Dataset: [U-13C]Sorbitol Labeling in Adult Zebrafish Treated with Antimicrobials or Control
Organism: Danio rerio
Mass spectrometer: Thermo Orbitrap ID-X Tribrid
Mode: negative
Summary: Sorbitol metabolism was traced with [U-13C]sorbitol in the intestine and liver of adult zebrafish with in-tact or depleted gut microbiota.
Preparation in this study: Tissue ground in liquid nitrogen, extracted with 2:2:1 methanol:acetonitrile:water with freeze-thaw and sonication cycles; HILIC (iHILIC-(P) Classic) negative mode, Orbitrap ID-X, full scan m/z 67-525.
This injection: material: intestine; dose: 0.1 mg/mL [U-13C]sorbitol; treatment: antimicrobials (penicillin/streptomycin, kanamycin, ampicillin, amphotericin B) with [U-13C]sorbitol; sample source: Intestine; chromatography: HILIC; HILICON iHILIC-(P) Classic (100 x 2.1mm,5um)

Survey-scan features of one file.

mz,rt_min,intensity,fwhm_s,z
357.280,1.26,1.5e5,4,1
327.233,1.27,2.5e7,5,1
329.248,1.27,3.1e6,4,1
229.054,1.27,1.5e6,4,1
307.264,1.27,3.1e5,4,1
349.275,1.27,2.2e5,5,1
283.264,1.27,2.2e6,5,1
119.035,1.27,2.1e6,7,-
461.291,1.27,2.8e5,4,1
305.248,1.27,2.2e5,5,1
417.322,1.27,1.6e5,5,1
354.174,1.27,1.3e5,7,1
281.249,1.28,4.6e6,5,1
301.218,1.28,3.3e6,4,1
303.233,1.28,2.1e6,4,1
279.233,1.29,1.2e7,4,1
413.291,1.29,3.9e5,5,1
415.307,1.29,1.9e5,5,1
269.248,1.29,1.4e5,4,1
255.233,1.30,5.1e6,5,1
389.291,1.30,5.5e5,5,1
277.217,1.30,4.6e5,4,1
332.190,1.30,2.0e5,5,1
119.035,1.30,1.9e6,3,-
253.217,1.30,5.2e5,4,1
241.217,1.30,1.4e5,5,1
239.129,1.31,9.5e5,4,1
227.202,1.32,2.6e5,4,1
328.159,1.32,3.2e5,5,1
326.143,1.35,2.4e5,4,1
864.576,1.35,2.1e5,6,1
199.170,1.36,3.6e5,5,1
293.176,1.37,8.9e6,5,1
309.171,1.37,4.3e5,5,1
762.508,1.37,1.3e5,6,1
236.105,1.37,2.3e5,4,1
185.155,1.37,2.3e5,4,-
221.154,1.37,1.3e5,5,1
300.127,1.39,1.9e5,4,1
171.139,1.41,1.2e6,4,1
370.169,1.41,2.7e5,5,1
513.289,1.42,6.0e5,5,1
348.185,1.42,2.0e5,5,1
274.112,1.42,2.4e5,4,1
346.169,1.42,1.7e5,5,1
298.112,1.42,1.2e5,5,1
157.123,1.44,9.3e6,3,1
515.305,1.45,1.6e7,5,1
360.149,1.45,2.6e5,4,1
499.274,1.45,2.5e5,4,1
308.027,1.46,5.7e5,3,1
346.133,1.47,1.1e6,2,1
143.108,1.47,4.2e5,2,-
344.154,1.47,3.2e5,2,1
501.289,1.47,3.1e5,3,-
538.321,1.47,3.0e5,2,1
543.300,1.47,1.3e5,5,-
388.180,1.47,3.1e5,2,1
173.423,1.49,2.9e5,3,-
171.102,1.49,1.3e5,3,-
192.049,1.49,3.7e5,4,-
248.096,1.49,3.0e5,4,-
173.424,1.49,2.6e5,3,-
207.060,1.49,2.3e5,5,-
362.164,1.49,1.8e5,3,-
245.049,1.49,1.6e5,4,-
304.112,1.49,1.5e5,4,-
527.268,1.49,1.5e5,4,-
554.346,1.49,1.3e5,5,-
531.300,1.50,2.0e8,3,1
498.290,1.50,8.7e6,3,1
529.284,1.50,2.2e6,4,1
333.091,1.50,7.8e5,4,1
547.294,1.50,5.9e5,4,1
480.309,1.50,5.7e5,4,1
517.284,1.50,3.5e5,3,1
545.315,1.50,3.2e5,4,1
132.825,1.50,3.0e5,3,-
132.827,1.50,2.7e5,3,-
545.279,1.50,2.3e5,4,1
242.049,1.50,1.6e5,4,-
514.285,1.51,8.5e6,4,1
348.102,1.51,7.1e5,4,1
452.278,1.51,3.6e5,4,1
532.323,1.51,2.9e5,5,-
141.017,1.55,3.8e5,2,-
119.035,1.55,2.4e6,16,-
234.080,1.55,1.6e5,6,1
119.035,1.60,2.3e6,2,1
178.051,1.62,5.8e5,6,-
119.035,1.64,2.2e6,2,-
119.035,1.66,2.2e6,2,-
141.017,1.69,6.5e5,14,-
178.051,1.70,6.5e5,8,1
224.002,1.70,2.3e5,11,-
119.035,1.72,1.7e6,2,-
119.035,1.76,1.7e6,2,1
141.017,1.80,5.2e5,2,-
119.035,1.82,1.8e6,2,-
119.035,1.86,2.6e6,3,1
